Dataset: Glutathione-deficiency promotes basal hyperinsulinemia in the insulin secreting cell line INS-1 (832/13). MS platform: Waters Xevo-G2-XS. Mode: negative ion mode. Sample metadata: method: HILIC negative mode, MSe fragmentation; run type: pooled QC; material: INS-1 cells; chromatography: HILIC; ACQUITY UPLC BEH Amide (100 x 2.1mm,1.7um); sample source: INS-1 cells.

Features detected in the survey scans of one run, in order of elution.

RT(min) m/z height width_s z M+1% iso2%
1.60 762.644 2.8e3 10 - - -
1.60 436.285 2.4e3 14 - - -
1.62 342.087 6.6e4 7 - - -
1.62 764.802 6.2e4 14 1 4 -
1.62 719.488 4.3e4 5 - - -
1.62 157.086 3.3e4 15 - - -
1.62 332.058 2.2e4 7 - - -
1.62 369.300 1.3e4 23 1 28 -
1.62 696.476 1.2e4 38 - - -
1.62 552.322 9.8e3 7 1 29 -
1.62 434.026 9.3e3 9 - - -
1.62 397.334 7.1e3 6 - - -
1.62 337.234 6.8e3 64 - - -
1.62 249.080 6.4e3 22 - - -
1.62 298.078 6.2e3 6 - - -
1.62 708.488 6.1e3 52 - - -
1.62 145.086 6.0e3 25 - - -
1.62 257.237 4.1e3 11 - - -
1.62 886.584 4.1e3 10 - - -
1.62 763.018 4.0e3 13 - - -
1.62 344.087 3.9e3 6 - - -
1.62 287.997 3.9e3 8 - - -
1.62 387.149 3.8e3 14 - - -
1.62 683.467 3.2e3 37 - - -
1.62 399.099 3.0e3 9 - - -
1.62 391.282 2.8e3 16 - - -
1.62 378.087 2.8e3 4 - - -
1.62 311.295 2.7e3 19 - - -
1.62 150.055 2.6e3 8 - - -
1.62 403.270 2.2e3 9 - - -
1.63 762.789 5.1e4 18 - - -
1.63 734.491 3.1e4 45 1 49 -
1.63 247.119 1.9e4 21 - - -
1.63 297.152 1.5e4 69 - - -
1.63 333.206 1.5e4 7 - - -
1.63 187.133 1.1e4 8 - - -
1.63 738.785 8.7e3 16 - - -
1.63 269.249 8.0e3 19 - - -
1.63 341.084 7.4e3 27 - - -
1.63 181.024 7.4e3 106 - - -
